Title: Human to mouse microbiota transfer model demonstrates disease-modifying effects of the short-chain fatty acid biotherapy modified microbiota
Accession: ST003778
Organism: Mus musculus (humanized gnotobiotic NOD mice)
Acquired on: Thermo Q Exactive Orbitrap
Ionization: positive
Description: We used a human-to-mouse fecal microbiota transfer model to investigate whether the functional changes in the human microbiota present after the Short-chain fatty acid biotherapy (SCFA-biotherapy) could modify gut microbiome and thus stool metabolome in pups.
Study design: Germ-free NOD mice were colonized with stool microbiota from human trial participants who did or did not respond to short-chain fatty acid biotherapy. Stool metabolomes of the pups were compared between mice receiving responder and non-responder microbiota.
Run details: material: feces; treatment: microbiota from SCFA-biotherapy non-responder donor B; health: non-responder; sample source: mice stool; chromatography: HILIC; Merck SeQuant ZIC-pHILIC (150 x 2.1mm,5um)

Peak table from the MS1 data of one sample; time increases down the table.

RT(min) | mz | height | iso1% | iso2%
15.78 | 269.1865 | 2.2e6 | - | -
15.78 | 400.2082 | 1.1e6 | - | -
15.82 | 222.6144 | 2.4e6 | - | -
15.82 | 444.2215 | 1.9e6 | - | -
15.82 | 244.1297 | 1.2e6 | - | -
15.82 | 176.0774 | 1.1e6 | - | -
15.82 | 176.1194 | 1.1e6 | - | -
15.84 | 198.0855 | 4.0e6 | - | -
15.84 | 398.1663 | 1.1e6 | - | -
15.85 | 311.1609 | 5.3e6 | - | -
15.85 | 113.0711 | 2.4e6 | - | -
15.85 | 367.1143 | 2.3e6 | - | -
15.87 | 347.1928 | 1.6e6 | - | -
15.87 | 193.1635 | 1.2e6 | - | -
15.87 | 232.0821 | 1.1e6 | - | -
15.88 | 399.1454 | 3.6e6 | 23 | -
15.88 | 235.0930 | 1.5e6 | - | -
15.88 | 177.1003 | 1.3e6 | - | -
15.88 | 344.1572 | 1.1e6 | - | -
15.90 | 317.1460 | 4.2e6 | 17 | -
15.90 | 127.0687 | 1.9e6 | - | -
15.90 | 339.1546 | 1.7e6 | 37 | -
15.90 | 330.1182 | 1.3e6 | - | -
15.90 | 324.1488 | 1.2e6 | - | -
15.90 | 376.1463 | 1.2e6 | - | -
15.90 | 312.1561 | 1.1e6 | - | -
15.90 | 115.0869 | 1.0e6 | - | -
15.91 | 298.1040 | 3.7e6 | - | -
15.91 | 273.1202 | 2.3e6 | - | -
15.91 | 447.2068 | 1.0e6 | - | -
15.94 | 452.1763 | 1.8e6 | - | -
15.94 | 324.1919 | 1.5e6 | - | -
15.94 | 287.1237 | 1.4e6 | - | -
15.94 | 176.1287 | 1.4e6 | - | -
15.94 | 296.1610 | 1.3e6 | - | -
15.94 | 354.1667 | 1.2e6 | - | -
15.96 | 278.1869 | 1.8e6 | - | -
15.96 | 337.1986 | 1.4e6 | - | -
15.96 | 110.0572 | 1.1e6 | - | -
15.96 | 325.1493 | 9.9e5 | - | -
15.97 | 370.1729 | 2.8e6 | - | -
15.97 | 448.2046 | 1.9e6 | - | -
15.97 | 365.1060 | 1.8e6 | - | -
15.97 | 223.0932 | 1.1e6 | - | -
15.99 | 332.1568 | 3.4e6 | 11 | -
15.99 | 275.1725 | 2.6e6 | - | -
15.99 | 144.1023 | 1.3e6 | - | -
15.99 | 418.2045 | 1.2e6 | - | -
15.99 | 261.1199 | 1.1e6 | - | -
16.01 | 472.2086 | 3.7e6 | - | -
16.01 | 261.0488 | 1.4e6 | - | -
16.01 | 244.1661 | 1.2e6 | - | -
16.01 | 380.2034 | 1.1e6 | - | -
16.02 | 276.1668 | 1.3e6 | - | -
16.02 | 209.6066 | 1.0e6 | - | -
16.04 | 341.1228 | 4.9e6 | - | -
16.04 | 260.1197 | 1.2e6 | - | -
16.05 | 302.1549 | 1.9e6 | - | -
16.05 | 390.1992 | 1.3e6 | - | -
16.05 | 260.1358 | 1.2e6 | - | -
16.05 | 339.1070 | 9.9e5 | - | -
16.07 | 247.1601 | 1.7e6 | - | -
16.07 | 393.1867 | 1.5e6 | - | -
16.07 | 305.1708 | 1.2e6 | - | -
16.08 | 271.1289 | 1.7e6 | - | -
16.08 | 486.1826 | 1.7e6 | - | -
16.08 | 248.1611 | 1.3e6 | - | -
16.08 | 335.1587 | 1.1e6 | 31 | -
16.08 | 291.1685 | 1.0e6 | - | -
16.08 | 364.1705 | 1.0e6 | 47 | -
16.10 | 310.1768 | 1.6e6 | - | -
16.11 | 381.0800 | 4.6e6 | - | -
16.11 | 319.1616 | 4.2e6 | - | -
16.11 | 233.1502 | 2.9e6 | - | -
16.11 | 282.1547 | 1.4e6 | - | -
16.11 | 473.2117 | 1.4e6 | - | -
16.11 | 398.1918 | 1.2e6 | - | -
16.11 | 251.1137 | 1.0e6 | - | -
16.13 | 427.2450 | 5.1e6 | 24 | -
16.13 | 351.2128 | 4.9e6 | 19 | 14
16.13 | 257.1503 | 3.4e6 | 13 | -
16.13 | 307.0963 | 1.7e6 | - | -
16.13 | 248.0883 | 1.0e6 | - | -
16.14 | 417.1867 | 2.7e6 | - | -
16.14 | 289.1149 | 2.1e6 | - | -
16.14 | 288.0763 | 1.3e6 | - | -
16.14 | 437.1883 | 1.2e6 | - | -
16.16 | 221.0774 | 1.6e6 | - | -
16.16 | 314.1836 | 1.1e6 | - | -
16.18 | 428.1771 | 3.5e6 | 23 | -
16.18 | 261.1448 | 1.7e6 | - | -
16.18 | 294.1308 | 1.6e6 | - | -
16.19 | 464.2037 | 1.1e6 | - | -
16.21 | 338.1839 | 1.2e6 | - | -
16.22 | 361.1594 | 2.4e6 | 30 | -
16.22 | 291.1539 | 1.8e6 | - | -
16.24 | 407.2297 | 2.9e6 | 27 | -
16.24 | 343.1614 | 1.6e6 | - | -
16.24 | 270.1455 | 1.4e6 | - | -
16.24 | 296.1345 | 1.2e6 | - | -
